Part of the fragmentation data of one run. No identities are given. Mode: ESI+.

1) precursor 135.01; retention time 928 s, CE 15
51.36:100 65.17:37 99.85:26

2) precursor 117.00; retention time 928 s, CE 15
113.62:100 103.02:88 105.34:71 71.44:61 53.68:58

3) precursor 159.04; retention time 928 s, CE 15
113.00:100 70.63:95 64.42:55 95.60:55 142.82:55 159.05:55 149.95:54 117.00:51 79.74:49 120.49:49 87.01:46 70.84:41 88.06:36 53.42:34 128.28:33 157.19:32 97.59:29 114.00:29 77.57:28 79.07:28 59.46:26 70.79:26 135.71:26 51.68:25 66.04:24 76.17:22 104.03:22 130.75:22

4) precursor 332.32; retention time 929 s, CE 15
332.32:100 240.26:52 138.95:41 261.05:36 156.96:19 241.26:16 219.01:15 230.10:15 216.99:13 91.05:13 194.97:12 167.66:12 91.06:11 164.96:10 202.98:10 331.96:10 122.96:10 82.23:9 230.10:9 190.98:9 219.01:8 119.09:8 111.67:7 198.99:7 196.27:7 84.28:6 174.04:6 218.87:6

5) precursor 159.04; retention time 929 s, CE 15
116.99:100 131.38:58 131.01:53 133.46:36 127.02:36 117.00:36 111.02:35 61.01:28

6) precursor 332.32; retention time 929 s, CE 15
332.32:100 138.95:51 240.26:50 164.97:22 261.05:19 219.01:15 180.96:13 171.04:10 159.05:10 194.97:8 201.00:8 157.96:7 262.78:7 260.04:6 122.95:6 156.96:6 189.00:6 263.01:6 78.99:6 182.99:5 139.16:5 190.37:5 200.86:5 224.04:5 178.98:5 154.98:4 220.01:4 262.91:4

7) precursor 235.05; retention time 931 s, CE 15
138.95:100 114.44:50 229.16:50 50.31:45 122.95:41 82.26:40 217.79:39 146.06:36 69.94:32 156.96:31 165.73:31 177.97:31 177.06:30 54.47:30 104.12:30 230.10:30 164.46:28 139.95:26 101.22:25 103.58:25 190.98:24 198.84:23 140.84:22 122.15:19 50.05:18 51.97:16 83.61:15 114.01:15

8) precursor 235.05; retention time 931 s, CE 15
138.95:100 148.97:51 129.80:48 177.05:46 180.27:40 189.00:37 139.95:37 182.98:33 92.99:28 235.05:26 128.05:25 226.10:24 131.01:24 231.30:21 78.98:20 207.34:19 230.10:17 146.03:13 202.99:13 177.48:12 147.89:12 151.40:11 151.43:11 53.43:10 156.96:10 160.97:10 161.04:10

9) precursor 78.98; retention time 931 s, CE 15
50.40:100 68.64:74 73.71:62 56.27:52 70.98:43 62.35:42 50.11:32 68.45:29 61.13:28 75.02:25

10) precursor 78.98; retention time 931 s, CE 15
75.71:100

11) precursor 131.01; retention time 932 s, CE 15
102.62:100 107.09:82 120.61:82 58.03:77 89.92:74 91.93:72 51.12:70 105.56:69 101.41:65 109.33:65 70.20:62 65.52:60 63.10:49 71.49:49 105.00:44 119.77:43 55.16:38 120.95:38 123.86:38 108.91:37 108.20:35 78.89:35 61.89:35 82.05:32 57.45:32 84.85:31 101.26:29 131.27:28

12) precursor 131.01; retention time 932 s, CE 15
72.77:100 112.15:92 129.16:88 85.36:84

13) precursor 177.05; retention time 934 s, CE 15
78.98:100 117.00:82 148.30:67 105.00:59 135.01:50 161.04:48 131.01:48 159.05:43 101.00:41 164.83:38 79.99:37 89.02:30 104.03:28 104.94:28 163.20:28 76.92:27 62.99:25 66.81:25 149.26:25 152.25:24 117.01:24 103.02:21 154.26:20 86.99:19 96.95:18 90.11:18 97.01:18 134.09:18

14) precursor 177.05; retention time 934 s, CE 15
89.16:100 89.01:92 135.01:54 177.05:43 144.59:37 102.60:37 115.00:34 115.02:31 98.99:24 169.47:24 134.70:22 177.03:22 101.00:21 83.09:20 159.04:18 77.04:15 62.99:15 141.04:14 104.02:13 167.75:12 71.72:11 138.15:11

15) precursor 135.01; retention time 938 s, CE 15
65.72:100 68.79:94 93.71:65 79.59:61 96.64:60 51.79:52 58.80:51 70.58:51 96.05:45 124.31:43 74.64:39 111.14:37 82.39:35 97.44:33 58.11:30 113.92:30 57.12:30 125.43:29 102.78:28 63.04:27 135.01:25 70.90:25 109.10:21 88.07:18

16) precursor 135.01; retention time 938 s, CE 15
82.19:100 118.59:80 135.01:69 79.91:51

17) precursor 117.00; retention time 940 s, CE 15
54.47:100 72.13:57

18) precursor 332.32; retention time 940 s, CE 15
332.32:100 138.95:62 91.05:44 219.01:40 240.26:35 261.05:31 162.98:23 122.95:23 190.98:18 232.99:17 159.05:17 293.24:16 317.08:15 156.96:15 194.97:14 200.86:14 220.99:13 131.01:13 171.88:13 332.33:13 92.54:12 235.04:12 252.75:12 166.94:12 146.96:12 69.33:12 164.96:11 129.04:11

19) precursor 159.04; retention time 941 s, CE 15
87.03:100 103.02:97 87.00:76 132.01:74 117.00:61 86.99:55 145.03:50 111.18:47 141.04:45 113.00:42 115.03:42 81.07:39 101.01:39

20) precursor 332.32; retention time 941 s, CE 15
138.95:100 332.32:98 240.26:79 240.26:64 332.32:63 190.98:53 219.01:42 162.98:41 156.96:38 122.95:37 91.05:27 200.99:21 216.99:19 241.26:18 184.87:18 199.38:17 263.03:17 159.04:16 164.96:14 178.98:14 163.99:14 262.05:13 120.94:13 97.08:12 232.99:12 245.66:12 219.00:11 274.37:11

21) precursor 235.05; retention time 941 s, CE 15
152.00:100 154.47:73 177.40:65 230.10:65 189.62:61 78.99:57 94.71:55 174.98:55 169.00:53 149.83:52 156.96:52 194.97:52 138.95:49 164.97:49 227.48:46 206.94:45 136.81:44 147.72:43 156.05:41 191.03:41 208.34:40 230.77:40 190.33:39 90.57:38 75.47:35 113.63:35 66.41:34 114.53:34

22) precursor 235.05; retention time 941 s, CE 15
138.95:100 198.63:68 231.95:61 215.04:50 72.00:44 176.34:41 217.05:41 162.98:38 171.15:36 230.10:36 160.05:27 146.95:25 149.97:24 138.94:24 122.35:23 140.09:23 104.94:21 144.96:20 230.10:20

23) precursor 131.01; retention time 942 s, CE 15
111.30:100 105.38:99 99.65:68 78.37:52 84.56:42 63.10:35 74.40:35 81.92:35 94.39:34 56.00:33 128.54:31 95.90:29 61.82:29 73.48:28 96.91:26 91.57:21 92.09:21 99.14:21 113.01:21 116.17:20 124.18:20 68.66:19 90.75:19 104.47:19 96.10:16

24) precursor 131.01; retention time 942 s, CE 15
87.17:100 88.92:96

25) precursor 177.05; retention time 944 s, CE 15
159.04:100 103.02:85 78.98:78 153.60:46 177.05:38 113.56:37 131.02:36 107.01:34 62.99:32 55.29:31 169.55:29 140.29:27 78.12:27 98.12:25 117.00:25 113.11:25 141.03:24 128.46:23 51.47:22 71.69:22 55.86:20 64.99:20 87.16:19 79.85:18 95.00:18 69.05:17 87.03:17 121.31:17

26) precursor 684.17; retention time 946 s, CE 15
341.00:100 221.08:72 430.07:60 355.06:49 684.17:37 281.04:37 356.06:33 341.01:32 429.07:28 342.01:27 343.01:23 160.35:22 207.03:22 350.91:22 73.05:21 147.06:20 325.47:20 400.97:18 431.07:18 283.03:17 429.08:17 266.99:16 501.28:16 267.99:16 526.75:16 545.72:15 424.95:14 324.99:13

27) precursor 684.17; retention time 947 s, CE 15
341.01:100 429.07:56 207.03:42 684.17:35 342.01:33 266.99:31 73.05:30 357.06:22 355.06:21 684.19:21 221.08:20 498.98:17 430.07:16 355.05:16 400.97:15 281.04:14 356.05:12 208.03:9 147.06:8 635.85:8 492.04:8 340.02:7 213.07:7 472.03:7 305.14:7 203.04:6 342.62:6 667.23:6

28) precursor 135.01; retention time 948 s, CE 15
129.42:100 69.83:91 126.22:88 74.28:80 90.18:68 95.31:68 110.38:64 73.04:55 82.90:49 113.07:46 123.76:46 93.39:45 76.37:39 128.21:39 52.93:36 68.68:33 126.70:33 73.91:30 102.34:29 106.14:28 86.54:27 93.92:26 68.72:26 98.99:23 108.88:23

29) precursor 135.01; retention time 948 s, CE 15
121.97:100 109.00:73 126.79:51 135.01:40

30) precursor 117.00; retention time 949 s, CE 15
103.59:100 77.56:68 65.92:60 74.16:57 80.18:48 103.85:47 79.20:46 104.65:46 62.96:44 58.51:41 102.51:38 102.09:37 79.03:33 89.79:33 78.98:29 67.51:25 108.28:25 96.55:24 110.90:24 111.65:24 76.05:22

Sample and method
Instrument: Waters SYNAPT G2-S
